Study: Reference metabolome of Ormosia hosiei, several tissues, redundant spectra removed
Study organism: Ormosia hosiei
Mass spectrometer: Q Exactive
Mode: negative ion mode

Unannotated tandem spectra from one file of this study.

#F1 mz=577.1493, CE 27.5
59.0127:999
269.0459:465
71.0127:395
61.9872:377
379.1205:363
519.2725:349
73.0284:345
541.1730:325
577.1489:279
72.9920:217

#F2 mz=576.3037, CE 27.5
61.9872:999

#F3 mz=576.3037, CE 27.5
61.9872:999
80.9641:146
225.0078:35
94.9799:33
164.9862:25
278.2212:24
79.9562:21
71.0128:20

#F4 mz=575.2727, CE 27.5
163.0607:999
59.0126:762
101.0235:532
73.0283:258
71.0127:237
103.0391:233
89.0234:229
205.0715:186
85.0284:126
119.0342:109

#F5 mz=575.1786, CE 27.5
575.1779:999
397.0932:89
311.0565:81
411.1086:81
412.1167:79
59.0126:77
269.0462:63
369.0976:62
283.0615:60
342.0746:54

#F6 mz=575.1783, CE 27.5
575.1779:999
413.1247:245
59.0126:214
61.9872:160
312.0647:159
324.0643:110
412.1177:108
343.0825:99
342.0746:92
311.0570:87

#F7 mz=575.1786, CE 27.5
575.1781:999
412.1172:307
312.0645:237
342.0749:218
324.0645:181
61.9872:157
311.0568:102
202.0270:91
341.0674:86
413.1219:64

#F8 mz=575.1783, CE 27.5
281.0825:999
575.1780:703
135.0445:690
109.0286:527
159.0446:238
59.0126:222
71.0127:145
89.0234:125
121.0287:101
125.0237:86

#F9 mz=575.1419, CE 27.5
575.1406:999
59.0126:414
61.9871:319
71.0127:278
101.0234:251
471.0942:195
283.0622:165
297.0769:161
557.1307:161
72.9920:160

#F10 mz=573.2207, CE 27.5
223.0612:999
149.0238:498
164.0474:492
411.1092:315
59.0126:122
205.0505:112
190.0269:95
71.0127:92
101.0235:71
121.0287:71

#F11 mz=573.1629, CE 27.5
351.0878:999
513.1417:787
59.0126:610
573.1617:327
350.0807:168
293.0454:150
71.0127:140
61.9872:136
125.0236:101
101.0235:93

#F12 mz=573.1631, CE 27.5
411.1093:999
223.0611:231
149.0238:116
412.1126:110
164.0474:105
393.0988:70
59.0133:46
383.1143:42
365.1040:41
71.0135:31

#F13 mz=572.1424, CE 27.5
160.0398:999
366.0835:171
572.1418:110
161.0434:50
204.0303:42
116.0498:40
166.0503:35
324.0885:34
351.0876:33
218.0459:27

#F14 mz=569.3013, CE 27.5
569.3013:999
80.9641:557
225.0076:153
94.9798:132
164.9859:107
79.9563:72
71.0126:60
148.9909:59
152.9859:53
78.9849:50

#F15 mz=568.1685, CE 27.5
61.9872:999
59.0127:64
71.0127:25
507.3567:25

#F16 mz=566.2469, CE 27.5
61.9872:999
59.0126:75
71.0127:27

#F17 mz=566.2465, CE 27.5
61.9871:999
174.0166:41
59.0126:36
89.0233:31
71.0127:24

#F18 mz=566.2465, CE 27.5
61.9871:999
174.0166:41
59.0126:36
89.0233:31
71.0127:24

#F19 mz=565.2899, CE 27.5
89.0234:999
149.0450:722
59.0126:693
505.2667:666
71.0127:547
101.0235:379
61.9872:340
99.0078:241
131.0343:194
191.0559:169

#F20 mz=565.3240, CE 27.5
59.0126:999
461.3134:585
71.0127:235
61.9872:220
479.3236:203
101.0235:164
85.0284:134
113.0236:105
462.3159:83
73.0284:82

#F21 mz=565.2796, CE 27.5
61.9871:999
59.0126:966
565.2820:445
293.2130:252
403.1157:196
218.2650:142
75.0074:136
152.9939:128
79.0191:121

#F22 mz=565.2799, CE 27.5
59.0126:999
61.9872:736
565.2776:617
78.9580:294
71.0128:249
275.2043:154
293.2133:152
171.1029:143
253.0909:123
109.0285:103

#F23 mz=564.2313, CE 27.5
61.9872:999
343.0829:199
59.0127:51
89.0234:41
298.0495:36
137.0237:35
71.0127:32
151.0032:32
328.0593:32
271.0620:27

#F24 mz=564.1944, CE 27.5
61.9871:999
59.0126:86
152.0108:45
71.0127:35
108.0207:21
101.0235:20

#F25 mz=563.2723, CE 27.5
89.0234:999
59.0126:645
149.0450:629
71.0127:412
101.0235:353
99.0078:202
383.0777:167
353.0677:160
73.0283:142
131.0344:131

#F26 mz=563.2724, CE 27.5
89.0234:999
503.2510:876
59.0126:792
71.0127:698
149.0450:665
101.0235:497
61.9872:352
309.0415:262
473.1076:258
99.0078:246

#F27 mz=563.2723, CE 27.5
59.0126:999
149.0450:938
151.0031:743
89.0234:732
71.0127:622
271.0617:564
101.0234:503
503.2548:419
119.0494:395
131.0342:315

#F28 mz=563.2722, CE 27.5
89.0234:999
149.0450:881
59.0126:558
71.0127:418
101.0235:377
473.1099:248
131.0343:189
99.0078:172
191.0557:144
73.0284:128

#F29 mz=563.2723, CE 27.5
89.0234:999
149.0450:858
59.0126:787
315.1245:651
71.0127:556
101.0235:440
135.0444:420
327.2183:346
99.0078:282
503.2512:185

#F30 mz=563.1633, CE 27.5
419.1204:999
125.0236:335
353.0670:283
101.0234:278
99.0078:234
71.0127:212
57.0334:203
383.0777:184
161.0450:137
59.0126:126

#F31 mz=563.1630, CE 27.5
419.1205:999
125.0237:506
461.1311:419
57.0334:354
101.0235:261
563.1582:239
99.0078:212
71.0127:146
161.0450:116
113.0236:98

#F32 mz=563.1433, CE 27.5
293.0461:999
383.0778:911
563.1396:735
61.9871:352
59.0126:314
89.0234:287
71.0127:184
149.0450:180
269.0459:153
101.0235:129

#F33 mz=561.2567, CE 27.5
89.0234:999
149.0450:780
59.0126:686
71.0127:490
101.0235:412
99.0078:280
191.0559:178
131.0343:162
73.0283:149
113.0235:77

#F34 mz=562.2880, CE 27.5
61.9871:999

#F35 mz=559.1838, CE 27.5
355.1558:999
135.0445:810
235.0977:369
559.1820:318
109.0286:243
121.0287:128
217.0870:106
356.1589:104
397.1300:104
147.0445:98

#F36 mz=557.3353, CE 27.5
59.0126:999
277.2178:689
237.0980:82
80.9641:65
278.2209:63
82.9599:56
71.0128:42
101.0236:27
161.0447:22

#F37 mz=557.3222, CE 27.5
61.9872:999
255.2334:28
256.2369:27
483.3188:27

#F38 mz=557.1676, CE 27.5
395.1141:999
396.1176:127
377.1036:41
557.1682:28
367.1192:25
365.1040:23
256.0742:20

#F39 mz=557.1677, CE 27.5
557.1671:999
394.1067:255
61.9872:127
395.1136:125
307.0620:116
376.0960:113
269.0460:95
319.0622:79
337.0728:69
59.0127:66

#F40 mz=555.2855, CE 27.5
555.2855:999
80.9641:652
225.0075:165
94.9798:158
164.9858:122
79.9562:97
71.0127:68
152.9859:62
78.9848:61
148.9908:60

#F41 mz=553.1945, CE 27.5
493.1725:999
71.0127:696
59.0126:670
101.0235:468
89.0234:368
61.9871:309
85.0284:258
361.1299:237
113.0235:191
131.0343:175

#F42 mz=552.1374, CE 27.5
152.0109:999
552.1368:757
108.0208:525
429.1045:472
122.0239:255
109.0289:114
153.0178:48
430.1088:41
71.0126:39
85.0285:39

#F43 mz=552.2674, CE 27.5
61.9872:999
59.0126:27

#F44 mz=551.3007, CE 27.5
61.9872:999
59.0126:359
551.3083:164
210.2303:128

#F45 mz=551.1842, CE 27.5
209.0666:999
75.0076:230
87.0077:92
85.0284:78
129.0186:77
99.0443:61
84.0206:38
210.0700:38
191.0198:36
59.0126:31

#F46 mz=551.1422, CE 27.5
152.0109:999
551.1417:746
108.0208:509
429.1045:256
121.0287:253
109.0290:82
59.0126:64
71.0127:57
153.0169:52
89.0233:43

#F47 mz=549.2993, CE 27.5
96.9591:999
59.0127:53
57.0334:51
298.0487:44
99.0442:40
71.0127:33
101.0235:30
405.2134:23
125.0237:21

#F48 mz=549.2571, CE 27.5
96.9591:999
57.0334:109
549.2557:94
99.0442:90
59.0127:88
405.2135:65
101.0235:61
167.1074:43
71.0127:42
125.0236:41

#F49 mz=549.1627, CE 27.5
283.0982:999
133.0288:896
135.0445:276
134.0368:264
59.0126:219
285.1136:205
61.9871:180
549.1605:177
136.0159:164
387.1464:160

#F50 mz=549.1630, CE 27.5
549.1624:999
151.0031:918
271.0616:555
119.0494:415
107.0129:212
429.1042:198
65.0021:114
83.0127:64
177.0189:61
93.0336:58

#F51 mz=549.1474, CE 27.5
125.0236:999
57.0334:642
99.0442:444
549.1469:220
59.0126:215
101.0235:198
431.1196:147
135.0290:144
97.0285:136
71.0127:106

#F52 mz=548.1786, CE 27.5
61.9871:999

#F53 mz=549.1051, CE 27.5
121.0287:999
165.0189:465
549.1049:293
122.0321:34
197.0604:25
181.0656:23

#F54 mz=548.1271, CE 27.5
61.9872:999
152.0108:35
177.0188:32
178.0222:21

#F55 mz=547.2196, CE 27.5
325.1451:999
135.0445:161
203.1076:158
189.0918:130
326.1485:95
121.0287:93
109.0287:84
59.0126:73
177.0916:44
147.0443:41

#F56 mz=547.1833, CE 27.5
121.0287:999
59.0126:242
61.9872:106
487.3286:65
71.0127:53
122.0320:35
101.0235:32
113.0236:31
85.0284:25
505.3392:22

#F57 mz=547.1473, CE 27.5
547.1468:999
383.0779:521
293.0463:483
59.0126:370
282.0538:201
311.0565:129
341.0670:110
457.1147:103
269.0459:99
283.0611:99

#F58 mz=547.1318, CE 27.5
125.0237:999
57.0334:637
99.0442:523
431.1204:362
101.0235:227
71.0127:220
59.0127:173
97.0285:133
115.0029:118
329.0890:83

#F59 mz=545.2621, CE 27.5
89.0234:999
59.0126:862
149.0451:637
71.0127:627
101.0235:468
245.1552:285
99.0078:214
131.0343:195
73.0283:159
113.0236:152

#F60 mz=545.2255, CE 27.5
99.0442:999
57.0334:963
59.0126:807
203.1075:707
101.0235:624
125.0237:558
71.0127:468
425.0887:444
545.2247:385
151.0759:305

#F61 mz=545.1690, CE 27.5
545.1744:999
367.0830:294
425.0877:241
59.0126:220
381.0994:220
339.0880:217
382.1059:203
151.0760:164
501.3441:139
71.0127:125

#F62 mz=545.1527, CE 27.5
177.0190:999
485.1311:100
178.0222:48

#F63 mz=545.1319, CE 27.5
545.1302:999
401.1457:924
59.0126:568
101.0235:410
71.0127:398
57.0333:351
161.0449:254
113.0236:231
73.0283:228
441.0828:227

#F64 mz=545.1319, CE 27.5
545.1302:999
401.1457:924
59.0126:568
101.0235:410
71.0127:398
57.0333:351
161.0449:254
113.0236:231
73.0283:228
441.0828:227

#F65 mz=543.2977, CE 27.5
59.0126:999

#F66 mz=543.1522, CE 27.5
381.0987:999
382.1024:122
59.0127:50
366.0750:45
135.0445:37
543.1459:27
227.0350:20
348.0646:20

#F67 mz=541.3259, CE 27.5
88.9870:999
60.9919:138
89.0234:66
153.0189:54
59.0127:40
109.0287:39
88.0030:31
449.3137:29
81.0335:24
465.3086:20

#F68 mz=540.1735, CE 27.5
61.9872:999
59.0127:31

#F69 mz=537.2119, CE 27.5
59.0126:999
89.0234:806
71.0127:798
88.9870:681
101.0235:585
149.0449:566
537.2125:458
85.0284:336
113.0235:315
99.0078:269

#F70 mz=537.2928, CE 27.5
537.2924:999
287.2234:585
206.9982:283
59.0126:186
329.0652:165
71.0127:160
113.0235:148
85.0284:141
75.0076:135
293.0886:125

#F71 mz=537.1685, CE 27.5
195.0507:999
75.0076:289
129.0187:107
59.0126:72
159.0291:63
87.0078:52
85.0285:40
71.0126:39
196.0544:38
89.0232:37

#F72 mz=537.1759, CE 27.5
59.0126:999
153.0187:842
71.0127:565
477.3088:334
109.0287:277
61.9871:251
135.0080:251
101.0234:247
89.0232:246
85.0285:166

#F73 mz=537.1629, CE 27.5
213.0768:999
537.1617:714
85.0284:371
195.0661:258
127.0394:183
59.0126:178
71.0127:152
145.0865:119
101.0599:104
101.0235:93

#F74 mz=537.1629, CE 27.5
213.0768:999
537.1617:714
85.0284:371
195.0661:258
127.0394:183
59.0126:178
71.0127:152
145.0865:119
101.0599:104
101.0235:93

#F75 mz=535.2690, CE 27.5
59.0126:999
61.9871:420
263.2024:82
100.0715:79

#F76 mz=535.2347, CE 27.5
535.2346:999
311.0571:131
59.0126:124
325.0726:65
358.0690:57
239.2020:55
351.0878:55
465.1937:55
78.9579:48
365.1033:44

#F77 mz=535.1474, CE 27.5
313.0725:999
295.0619:305
283.0618:146
535.1417:99
314.0758:97
59.0126:96
61.9872:92
71.0127:54
475.1254:47
101.0235:46

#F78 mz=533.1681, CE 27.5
533.1687:999
209.0818:699
125.0237:517
371.1515:452
179.0709:277
135.0444:265
59.0126:166
57.0333:136
161.0240:136
71.0127:115

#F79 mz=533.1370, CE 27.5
87.0077:999
191.0557:869
129.0187:840
191.0196:831
147.0293:458
101.0235:392
57.0334:385
83.0128:308
85.0285:257
71.0127:254

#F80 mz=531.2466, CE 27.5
59.0126:999
99.0442:942
57.0334:907
101.0235:452
71.0127:406
125.0237:373
89.0234:257
161.0450:222
143.0343:198
531.2444:197

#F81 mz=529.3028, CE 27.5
529.3026:999
279.2336:595
255.2334:305
113.0236:288
480.3112:232
85.0284:216
59.0126:200
71.0127:157
75.0077:157
99.0078:95

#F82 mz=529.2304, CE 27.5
99.0442:999
57.0334:932
59.0127:798
153.0916:629
125.0237:490
529.2308:412
101.0235:379
205.1231:344
71.0127:328
385.1884:275

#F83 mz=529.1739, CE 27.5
439.1405:999
424.1171:196
529.1727:171
323.0565:163
440.1439:150
409.1302:120
421.1292:77
366.1110:71
59.0126:69
367.1183:66

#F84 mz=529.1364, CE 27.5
367.0828:999
529.1348:587
151.0759:266
485.3532:184
59.0132:148
467.3427:140
309.0412:118
368.0861:111
484.3376:101
339.0884:98

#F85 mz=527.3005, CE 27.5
59.0127:999
305.2473:236
127.0389:208
61.9870:201
255.2341:189
527.2978:142
449.3303:136
243.8543:124
404.0449:120

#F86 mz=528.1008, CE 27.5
177.0189:999
125.0237:942
465.1047:568
339.0727:470
61.9872:443
57.0334:190
59.0127:145
99.0442:93
71.0127:68
466.1074:68

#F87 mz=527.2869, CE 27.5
527.2872:999
277.2177:613
113.0236:227
249.0619:167
85.0284:165
75.0076:153
71.0127:139
59.0126:134
99.0077:85
87.0077:64

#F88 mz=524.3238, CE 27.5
61.9872:999
59.0126:52

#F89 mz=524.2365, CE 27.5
61.9872:999
59.0127:43

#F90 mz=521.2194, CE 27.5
521.2190:999
311.0569:109
152.9952:97
323.0570:83
351.0878:80
451.1770:72
344.0536:67
78.9580:60
154.9998:48
312.0643:40

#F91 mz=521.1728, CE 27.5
179.0558:999
75.0076:328
143.0343:70
71.0127:69
59.0126:53
87.0077:43
161.0451:38
180.0592:38
165.0399:36
96.9686:34

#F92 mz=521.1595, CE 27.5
323.1295:999
521.1565:317
135.0447:205
59.0126:156
201.0916:125
324.1336:100
109.0285:94
71.0127:82
61.9871:70
187.0759:64

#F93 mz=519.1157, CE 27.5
271.0617:999
151.0031:363
119.0494:296
59.0126:174
136.0397:104
71.0127:90
107.0128:88
272.0651:84
93.0336:70
101.0236:63

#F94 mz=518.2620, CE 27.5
61.9872:999

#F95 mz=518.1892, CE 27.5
61.9872:999
59.0126:481
339.1242:342
101.0235:194
71.0127:153
73.0284:140
135.0444:127
113.0236:92
161.0449:78
203.0715:63

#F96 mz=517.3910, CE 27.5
59.0126:999
152.9954:27

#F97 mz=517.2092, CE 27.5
355.1559:999
135.0445:585
109.0286:230
356.1593:124
121.0287:101
233.1184:84
59.0126:67
91.0543:66
147.0445:65
125.0236:38

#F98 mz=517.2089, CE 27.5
355.1557:999
135.0444:443
356.1591:129
109.0286:106
218.0946:90
340.1321:86
206.0945:81
233.1183:77
517.2125:77
204.0789:70

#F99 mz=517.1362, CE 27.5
217.0505:999
245.0457:840
163.0032:502
109.0286:476
135.0081:212
153.0188:179
173.0602:131
149.0602:98
91.0179:86
218.0540:64

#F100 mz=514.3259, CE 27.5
61.9872:999

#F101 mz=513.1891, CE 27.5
397.1777:999
119.0494:428
211.0764:396
233.1299:269
71.0127:129
398.1817:129
379.1672:123
163.0397:107
265.0874:91
115.0029:83

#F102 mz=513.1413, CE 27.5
351.0880:999
352.0913:114
129.0186:48
96.9922:31
496.7519:29
323.0933:23
333.0774:23
71.0127:20

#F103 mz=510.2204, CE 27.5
61.9872:999
59.0126:48

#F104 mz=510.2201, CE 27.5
61.9871:999
59.0126:53
85.0285:23

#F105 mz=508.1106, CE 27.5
61.9872:999
59.0126:102
346.1129:45
71.0127:39
284.0640:36
285.0669:35
101.0234:32
163.0608:31
286.0714:27
89.0233:25

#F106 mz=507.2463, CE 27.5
59.0127:999
167.1073:708
101.0235:396
149.0966:389
73.0284:383
71.0127:342
447.2243:261
225.1498:143
113.0236:142
161.0451:139

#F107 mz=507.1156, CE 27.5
125.0238:999
177.0190:991
381.0835:490
57.0334:166
345.1349:160
507.1151:110
149.0239:96
330.1116:77
59.0127:59
150.0320:59

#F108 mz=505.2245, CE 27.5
505.2199:999
277.2178:784
323.0566:142
152.9951:126
398.1017:98
278.2212:69
78.9592:61
363.0870:52
227.0327:29
406.1433:28

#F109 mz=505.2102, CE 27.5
343.1556:999
135.0444:599
109.0286:235
344.1592:105
121.0287:100
221.1183:96
147.0445:62
59.0126:57
91.0543:54
71.0127:46

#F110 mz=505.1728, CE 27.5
121.0287:999
122.0320:34
59.0126:26

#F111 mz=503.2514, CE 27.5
89.0234:999
149.0450:794
59.0126:601
71.0127:557
101.0235:414
99.0078:272
131.0343:219
191.0559:179
73.0284:149
113.0236:91

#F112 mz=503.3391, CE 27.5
503.3413:999
237.1498:270
191.1439:177
278.2213:121
441.3384:90
78.9579:74
277.2179:63
245.0434:51
265.1818:45
152.9953:37

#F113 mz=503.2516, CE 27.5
89.0234:999
59.0126:723
149.0450:688
71.0127:611
101.0235:414
99.0078:286
131.0343:227
191.0558:162
73.0283:158
341.1399:120

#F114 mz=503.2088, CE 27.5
503.2087:999
404.1269:75
59.0126:35
255.0665:27
363.0886:22
295.0976:21
364.0965:21
403.1186:21
475.2157:21
375.0856:20

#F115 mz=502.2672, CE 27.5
61.9872:999
59.0126:20

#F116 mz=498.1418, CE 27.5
61.9872:999

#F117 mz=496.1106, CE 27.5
61.9872:999

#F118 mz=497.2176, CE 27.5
59.0126:999
497.2137:641
437.2396:539
101.0236:361
71.0127:354
291.1820:276
449.2766:226
85.0283:191
73.0284:171
113.0236:161
